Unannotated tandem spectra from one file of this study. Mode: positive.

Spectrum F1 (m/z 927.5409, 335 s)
strong (>30%): 311.257 335.260 452.278 476.277
medium (5-30%): 474.262 595.449 595.487
weak (<5%): 317.265 474.240 478.386 539.392

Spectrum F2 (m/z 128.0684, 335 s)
strong (>30%): 70.065
medium (5-30%): 69.031 83.067 86.058 100.075
weak (<5%): 44.046 58.064

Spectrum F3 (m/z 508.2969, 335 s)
strong (>30%): 104.106 184.073
medium (5-30%): 367.320
weak (<5%): 44.049 336.331 490.328

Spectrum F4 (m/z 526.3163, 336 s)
strong (>30%): 184.075
medium (5-30%): 104.105
weak (<5%): 86.096 89.056 105.109 185.077 259.109 328.108 450.301 465.240 468.283 476.319 494.324 508.366

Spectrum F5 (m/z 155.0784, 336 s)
strong (>30%): 70.065 82.064 100.075 109.077
medium (5-30%): 67.030 128.072
weak (<5%): 40.015 43.057 55.055 58.065 68.050 69.057 80.049 83.073 107.060

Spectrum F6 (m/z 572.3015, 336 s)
strong (>30%): 262.050
weak (<5%): 86.098 184.972 202.978 311.258 555.421 572.308

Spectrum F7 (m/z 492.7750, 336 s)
strong (>30%): 184.075
medium (5-30%): 59.062 86.095 146.983 166.074 309.234 334.239 457.324 474.464

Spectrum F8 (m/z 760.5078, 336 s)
strong (>30%): 575.504
weak (<5%): 184.071 265.255 281.051 573.477 573.685 574.495

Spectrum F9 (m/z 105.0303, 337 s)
strong (>30%): 77.033 77.037
medium (5-30%): 50.015 61.086

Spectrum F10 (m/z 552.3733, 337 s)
strong (>30%): 184.073 494.321
medium (5-30%): 104.109 476.306
weak (<5%): 86.096

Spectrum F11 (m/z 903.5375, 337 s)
strong (>30%): 626.498 626.516
medium (5-30%): 311.262 452.283 621.498 625.512 626.604 903.525
weak (<5%): 283.014 452.224

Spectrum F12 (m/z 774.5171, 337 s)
strong (>30%): 500.479 575.509 589.504 589.515 589.549 601.509 601.536
medium (5-30%): 206.187 518.462 518.503 575.482 588.534
weak (<5%): 518.449 587.469 598.492 620.439
